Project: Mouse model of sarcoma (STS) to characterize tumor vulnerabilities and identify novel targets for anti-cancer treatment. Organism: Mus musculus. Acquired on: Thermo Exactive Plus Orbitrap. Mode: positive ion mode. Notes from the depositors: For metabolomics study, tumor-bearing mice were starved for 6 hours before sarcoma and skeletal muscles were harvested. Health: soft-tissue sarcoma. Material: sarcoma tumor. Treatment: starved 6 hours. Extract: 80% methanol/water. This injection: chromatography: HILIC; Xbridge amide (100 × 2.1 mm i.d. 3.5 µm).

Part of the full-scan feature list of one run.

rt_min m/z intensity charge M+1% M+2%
9.46 178.059 2.7e5 - - -
9.46 226.905 2.1e5 - - -
9.46 286.944 9.4e4 - - -
9.46 208.939 7.7e4 - - -
9.46 154.059 7.6e4 - - -
9.46 368.946 6.7e4 - - -
9.46 252.929 5.4e4 - - -
9.46 462.878 4.9e4 - - -
9.46 144.934 4.5e4 - - -
9.46 165.001 4.4e4 - - -
9.46 210.935 4.0e4 - - -
9.46 222.023 2.9e4 - - -
9.46 415.000 2.4e4 - - -
9.46 252.953 2.4e4 - - -
9.46 274.105 2.3e4 - - -
9.48 180.979 3.0e5 - - -
9.48 340.883 2.3e5 - - -
9.48 220.971 2.0e5 - - -
9.48 290.885 2.0e5 - - -
9.48 380.875 1.1e5 - - -
9.48 318.900 9.7e4 - - -
9.48 446.847 8.6e4 - - -
9.48 286.996 7.3e4 - - -
9.48 438.860 6.1e4 - - -
9.48 124.938 5.4e4 - - -
9.48 278.956 5.2e4 - - -
9.48 206.056 5.1e4 - - -
9.48 129.052 5.1e4 - - -
9.48 183.012 4.8e4 - - -
9.48 393.018 4.7e4 - - -
9.48 244.933 4.3e4 - - -
9.48 454.834 4.1e4 - - -
9.48 402.883 3.4e4 - - -
9.48 204.135 2.3e4 - - -
9.50 184.920 1.4e5 - - -
9.50 356.856 7.4e4 - - -
9.50 202.886 7.1e4 - - -
9.50 371.037 6.7e4 - - -
9.50 286.034 3.2e4 - - -
9.50 424.865 3.1e4 - - -
9.50 288.993 3.0e4 - - -
9.50 552.811 2.9e4 - - -
9.50 152.022 2.4e4 - - -
9.50 148.004 2.4e4 - - -
9.53 302.208 2.3e5 1 14 -
9.53 170.033 2.0e5 - - -
9.53 134.069 1.7e5 - - -
9.53 127.098 1.1e5 - - -
9.53 204.940 1.0e5 - - -
9.53 299.208 9.5e4 - - -
9.53 157.046 6.7e4 - - -
9.53 396.849 4.0e4 - - -
9.53 145.109 4.0e4 - - -
9.53 138.920 3.5e4 - - -
9.53 462.821 3.5e4 - - -
9.53 192.075 2.6e4 - - -
9.53 268.894 2.2e4 - - -
9.55 265.112 8.4e4 - - -
9.55 158.922 5.1e4 - - -
9.55 283.020 3.8e4 - - -
9.55 202.922 3.5e4 - - -
9.55 194.033 3.2e4 - - -
9.55 95.056 2.4e4 - - -
9.55 188.962 2.3e4 - - -
9.57 198.989 1.0e5 - - -
9.57 138.968 7.3e4 - - -
9.57 95.057 6.0e4 - - -
9.57 162.929 4.6e4 - - -
9.57 120.102 3.8e4 - - -
9.57 122.071 2.7e4 - - -
9.57 200.894 2.6e4 - - -
9.59 96.957 3.5e4 - - -
9.61 112.083 1.2e5 - - -
9.63 96.064 5.1e5 1 2 -
9.63 160.134 9.0e4 - - -
9.63 96.057 7.2e4 - - -
9.63 194.139 6.5e4 - - -
9.63 128.082 2.9e4 - - -
9.66 124.025 3.2e5 - - -
9.66 113.084 2.3e5 1 6 -
9.66 162.113 9.7e4 - - -
9.66 70.065 8.1e4 1 8 -
9.66 266.866 5.7e4 - - -
9.66 284.197 5.4e4 - - -
9.66 347.229 5.1e4 1 15 -
9.66 306.859 4.0e4 - - -
9.66 131.101 3.2e4 - - -
9.66 285.089 2.8e4 - - -
9.66 372.831 2.5e4 - - -
9.66 320.079 2.3e4 - - -
9.66 82.053 2.2e4 - - -
9.68 165.051 3.2e5 - - -
9.68 112.092 5.2e4 - - -
9.68 118.069 4.8e4 - - -
9.68 112.094 3.6e4 - - -
9.68 558.427 2.9e4 1 40 -
9.70 222.170 1.7e5 1 11 -
9.70 98.984 1.2e5 - - -
9.70 84.064 3.7e4 - - -
9.73 627.202 2.6e4 - - -
